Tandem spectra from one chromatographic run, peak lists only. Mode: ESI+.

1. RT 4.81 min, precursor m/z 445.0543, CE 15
>20%: 107.063 / 109.042 / 113.915 / 118.917 / 126.944 / 128.941 / 144.953 / 149.046 / 152.954 / 172.937 / 175.057 / 178.925 / 180.004 / 191.033 / 192.919 / 203.031 / 209.036 / 209.047 / 210.012 / 211.993 / 214.832 / 221.033 / 225.856 / 228.019 / 235.961 / 239.044 / 266.011 / 297.037 / 299.987 / 301.027 / 313.995 / 349.021 / 364.924 / 369.119 / 385.028 / 407.039.

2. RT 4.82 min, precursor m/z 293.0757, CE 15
<20%: 108.067 / 152.955 / 156.859. >20%: 100.950 / 105.047 / 115.030 / 116.157 / 120.058 / 121.041 / 125.846 / 128.037 / 129.040 / 135.049 / 143.055 / 145.032 / 145.069 / 146.978 / 150.972 / 152.034 / 157.033 / 159.050 / 159.090 / 161.067 / 165.023 / 166.901 / 172.992 / 178.035 / 179.002 / 182.040 / 191.979 / 216.998 / 219.911 / 227.903 / 229.076 / 281.132 / 281.838.

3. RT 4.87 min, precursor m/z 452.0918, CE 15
<20%: 123.016 / 138.062 / 154.089 / 161.026 / 162.053 / 275.092 / 277.102 / 277.115 / 277.121 / 279.094 / 395.920. >20%: 276.099.

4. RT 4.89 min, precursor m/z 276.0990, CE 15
<20%: 107.029 / 113.952 / 115.029 / 125.032 / 128.036 / 129.042 / 132.048 / 133.000 / 147.010 / 148.957 / 149.877 / 150.880 / 151.892 / 161.026 / 167.876 / 171.959 / 173.961 / 182.894 / 183.997 / 188.043 / 204.047 / 219.010 / 241.258 / 242.097 / 257.729. >20%: 105.047 / 133.879 / 150.835 / 152.985 / 167.880 / 173.018 / 175.867 / 182.998 / 190.894 / 195.867 / 201.003.

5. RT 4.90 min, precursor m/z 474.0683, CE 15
<20%: 136.085 / 142.899 / 149.026 / 152.985 / 155.021 / 161.027 / 162.030 / 172.919 / 175.077 / 218.982 / 232.789 / 239.209 / 245.067 / 252.972 / 257.065 / 263.070 / 263.077 / 264.896 / 274.784 / 281.906 / 297.102 / 304.715 / 308.999 / 310.861 / 317.000 / 340.953 / 355.036 / 411.336 / 416.926 / 432.950 / 434.980. >20%: 203.063 / 204.067 / 298.077 / 305.135 / 353.024.

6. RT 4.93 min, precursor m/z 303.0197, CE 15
<20%: 117.008 / 134.007 / 144.997 / 149.027 / 153.988 / 178.018 / 178.997 / 303.020. >20%: 152.985 / 177.016.

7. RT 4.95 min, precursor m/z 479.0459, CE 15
<20%: 105.048 / 117.008 / 131.138 / 149.025 / 152.986 / 153.987 / 176.983 / 178.995 / 194.988 / 217.972 / 218.979 / 230.978 / 241.942 / 285.047 / 304.018 / 304.027 / 305.051 / 340.761 / 369.020 / 381.013 / 479.046. >20%: 177.015 / 303.017 / 303.023 / 303.054 / 304.055.

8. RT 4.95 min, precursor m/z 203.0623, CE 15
>20%: 113.846 / 114.935 / 117.047 / 123.952 / 127.025 / 128.036 / 129.041 / 142.044 / 143.056 / 144.063 / 145.035 / 148.955 / 161.102 / 170.068 / 172.043 / 175.998 / 188.011 / 189.028 / 200.943 / 201.008 / 203.062.

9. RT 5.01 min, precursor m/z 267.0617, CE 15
>20%: 115.930 / 121.084 / 128.946 / 142.947 / 148.905 / 149.077 / 149.887 / 151.905 / 153.000 / 157.042 / 157.817 / 166.910 / 167.896 / 168.906 / 176.211 / 177.033 / 178.881 / 179.012 / 179.925 / 180.072 / 184.966 / 185.855 / 187.028 / 187.905 / 200.958 / 209.067 / 209.104 / 211.118 / 221.079 / 229.022 / 237.994 / 252.974.

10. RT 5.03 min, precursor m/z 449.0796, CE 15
<20%: 115.037 / 115.041 / 116.972 / 119.030 / 123.029 / 123.032 / 126.060 / 133.046 / 134.082 / 143.032 / 144.035 / 147.025 / 150.069 / 151.080 / 152.085 / 161.037 / 171.023 / 190.031 / 191.920 / 204.086 / 211.038 / 224.940 / 225.132 / 239.028 / 273.149 / 274.152 / 275.114 / 276.115 / 285.951 / 286.077 / 366.675 / 393.159 / 408.959 / 435.106. >20%: 189.030 / 274.107.

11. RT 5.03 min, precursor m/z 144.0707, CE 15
>20%: 100.061 / 102.047 / 128.048.

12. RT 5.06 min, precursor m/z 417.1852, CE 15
>20%: 104.986 / 122.083 / 133.067 / 139.044 / 149.008 / 161.077 / 175.065 / 196.960 / 207.242 / 231.885 / 231.957 / 238.034 / 241.094 / 246.073 / 248.255 / 251.034 / 252.911 / 259.011 / 261.099 / 274.132 / 275.725 / 276.139 / 279.018 / 286.706 / 298.283 / 298.828 / 305.877 / 318.022 / 318.886 / 338.974 / 340.115 / 343.088 / 350.953 / 380.096 / 384.024 / 409.170.

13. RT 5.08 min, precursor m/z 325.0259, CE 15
<20%: 129.886 / 131.025 / 133.081 / 141.001 / 154.995 / 168.988 / 198.855 / 201.894 / 221.973 / 284.759. >20%: 104.985 / 111.964 / 127.974 / 141.107 / 145.083 / 146.087 / 149.972 / 162.962 / 162.988 / 165.001 / 171.034 / 171.959 / 182.008 / 184.969 / 191.841 / 193.142 / 193.941 / 197.056 / 203.014 / 203.980 / 208.986 / 209.846 / 221.082 / 227.855 / 262.044 / 266.968.

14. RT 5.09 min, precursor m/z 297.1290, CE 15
>20%: 107.036 / 112.909 / 125.890 / 132.886 / 133.893 / 134.972 / 136.914 / 137.012 / 139.093 / 140.124 / 147.025 / 150.919 / 150.984 / 153.010 / 153.142 / 161.077 / 165.048 / 166.910 / 166.915 / 171.023 / 171.838 / 171.977 / 180.076 / 187.970 / 194.904 / 195.092 / 196.986 / 217.914 / 218.003 / 225.986 / 229.019 / 232.104 / 239.055 / 241.020 / 251.033 / 292.915.

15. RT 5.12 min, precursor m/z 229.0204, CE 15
<20%: 109.087 / 111.978 / 115.042 / 118.984 / 130.892 / 131.889 / 146.036 / 148.891 / 148.963 / 150.896 / 155.031 / 160.120 / 166.915 / 166.997 / 168.995 / 173.037 / 173.810 / 186.995 / 197.951 / 226.006. >20%: 127.039 / 128.035 / 128.047 / 129.051 / 132.888 / 137.046 / 144.041 / 157.042 / 157.047 / 185.035 / 190.997 / 229.019.

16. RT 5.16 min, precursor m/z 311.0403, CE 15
<20%: 105.063 / 108.037 / 114.892 / 117.061 / 127.038 / 133.048 / 138.974 / 141.083 / 155.996 / 167.071 / 174.008 / 187.096 / 192.856 / 207.924 / 208.928 / 209.923 / 210.852 / 211.850 / 226.879 / 245.027 / 245.078 / 252.092 / 302.793. >20%: 108.033 / 109.036 / 154.049 / 156.061 / 157.061 / 157.071 / 169.060 / 173.043 / 189.007 / 209.858 / 234.089 / 250.210 / 250.876.

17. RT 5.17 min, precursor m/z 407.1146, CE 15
<20%: 120.067 / 134.005 / 135.033 / 137.111 / 144.041 / 146.094 / 157.091 / 160.036 / 160.111 / 161.047 / 164.974 / 171.100 / 175.002 / 175.094 / 189.148 / 193.015 / 202.116 / 215.000 / 216.959 / 232.153 / 233.114 / 234.102 / 235.100 / 247.046 / 269.057 / 271.040 / 299.031 / 365.114 / 393.169. >20%: 177.115 / 231.077 / 231.116 / 232.116 / 233.005 / 235.146 / 235.153.

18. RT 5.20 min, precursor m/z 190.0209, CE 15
>20%: 105.061 / 113.940 / 115.043 / 116.038 / 132.049 / 134.871 / 135.034 / 155.159 / 158.919 / 174.098.

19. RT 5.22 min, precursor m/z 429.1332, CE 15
>20%: 122.979 / 126.086 / 126.934 / 127.027 / 130.952 / 132.961 / 132.983 / 134.006 / 145.088 / 159.915 / 159.944 / 167.020 / 174.079 / 188.980 / 190.979 / 191.061 / 236.040 / 238.139 / 243.971 / 246.055 / 252.899 / 253.112 / 253.121 / 262.909 / 274.280 / 289.050 / 298.106 / 306.068 / 308.899 / 311.712 / 333.005 / 348.136 / 369.096 / 389.220 / 390.044 / 402.744.

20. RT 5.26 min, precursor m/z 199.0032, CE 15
>20%: 102.036 / 113.954 / 115.043 / 118.951 / 122.010 / 128.050 / 129.022 / 139.042 / 153.055 / 158.058 / 161.044 / 165.170 / 170.012 / 171.175 / 184.847 / 186.054.

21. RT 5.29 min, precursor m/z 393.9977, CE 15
>20%: 107.921 / 110.863 / 119.072 / 121.101 / 131.040 / 134.081 / 149.958 / 174.969 / 179.023 / 185.076 / 193.982 / 193.987 / 200.987 / 204.978 / 214.998 / 218.989 / 220.817 / 221.001 / 221.030 / 221.060 / 226.859 / 238.004 / 274.975 / 277.997 / 280.076 / 280.149 / 290.999 / 298.971 / 308.009 / 309.001 / 319.178 / 338.154 / 354.024 / 358.778 / 364.716 / 369.386.

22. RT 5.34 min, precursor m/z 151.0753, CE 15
>20%: 105.069 / 107.048 / 108.045 / 110.060 / 113.966 / 115.052 / 118.088 / 118.108 / 123.080 / 127.052 / 151.078.

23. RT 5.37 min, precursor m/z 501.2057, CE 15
<20%: 108.058 / 123.082 / 140.861 / 152.078 / 175.078 / 229.121 / 231.130 / 247.094 / 248.132 / 325.177 / 330.145. >20%: 151.076 / 247.132.

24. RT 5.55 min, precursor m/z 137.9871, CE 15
>20%: 106.685.

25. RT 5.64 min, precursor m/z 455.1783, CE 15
<20%: 123.080 / 167.066 / 278.176. >20%: 128.061 / 138.091 / 154.062 / 155.085 / 157.099 / 176.043 / 191.015 / 192.061 / 192.107 / 197.085 / 206.087 / 231.047 / 239.099 / 252.858 / 261.107 / 261.146 / 263.171 / 276.160 / 277.168 / 278.161 / 278.170 / 278.191 / 279.034 / 279.154 / 281.174 / 293.824 / 298.133 / 312.174 / 313.957 / 332.824 / 339.689 / 382.444 / 395.998.

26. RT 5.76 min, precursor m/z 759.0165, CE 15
>20%: 144.067 / 206.107 / 248.972 / 310.116 / 326.076 / 340.983 / 342.126 / 353.198 / 385.198 / 422.831 / 442.047 / 483.873 / 488.540 / 493.189 / 496.182 / 530.784 / 554.438 / 560.076 / 578.666 / 584.199 / 600.762 / 612.281 / 616.127 / 639.166 / 642.127 / 648.925 / 665.770 / 675.026 / 682.322 / 686.501 / 691.003 / 697.759 / 698.505 / 699.273 / 707.749 / 711.839.

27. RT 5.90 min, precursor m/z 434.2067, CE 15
<20%: 152.061 / 153.065 / 159.115 / 165.070 / 166.073 / 169.093 / 169.107 / 171.064 / 179.085 / 187.035 / 215.140 / 216.945 / 217.087 / 218.079 / 236.084 / 241.128 / 248.083 / 259.132 / 259.166 / 261.149 / 308.100 / 322.205 / 324.106 / 337.201 / 355.148 / 393.118 / 398.072 / 420.257 / 434.209. >20%: 167.086 / 168.089.

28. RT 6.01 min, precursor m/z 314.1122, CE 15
<20%: 105.034 / 107.047 / 110.067 / 117.030 / 125.079 / 129.034 / 133.053 / 134.055 / 144.050 / 145.055 / 146.054 / 151.059 / 152.063 / 170.066 / 253.056 / 255.061 / 302.229 / 312.105 / 314.116. >20%: 123.074 / 124.077 / 254.057 / 314.110.

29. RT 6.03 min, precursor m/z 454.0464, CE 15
<20%: 103.018 / 119.046 / 123.002 / 131.002 / 152.052 / 162.930 / 163.935 / 197.064 / 201.092 / 216.954 / 253.012 / 277.081 / 279.055 / 279.063 / 280.058 / 280.065 / 280.082 / 280.095 / 280.101 / 281.065 / 281.071 / 281.098 / 282.044 / 282.051 / 312.106 / 333.089. >20%: 278.078 / 279.081 / 279.095.

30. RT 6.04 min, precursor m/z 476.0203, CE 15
<20%: 103.977 / 108.045 / 121.997 / 134.053 / 142.997 / 144.003 / 149.045 / 150.998 / 166.028 / 170.982 / 170.987 / 178.000 / 183.916 / 185.997 / 196.885 / 202.063 / 203.002 / 211.865 / 215.068 / 221.082 / 229.995 / 262.957 / 285.121 / 301.036 / 301.054 / 302.030 / 302.129 / 318.954 / 349.965 / 353.991 / 431.155. >20%: 200.985 / 223.021 / 284.059 / 300.048 / 303.054.

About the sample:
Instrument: Waters SYNAPT G2-S
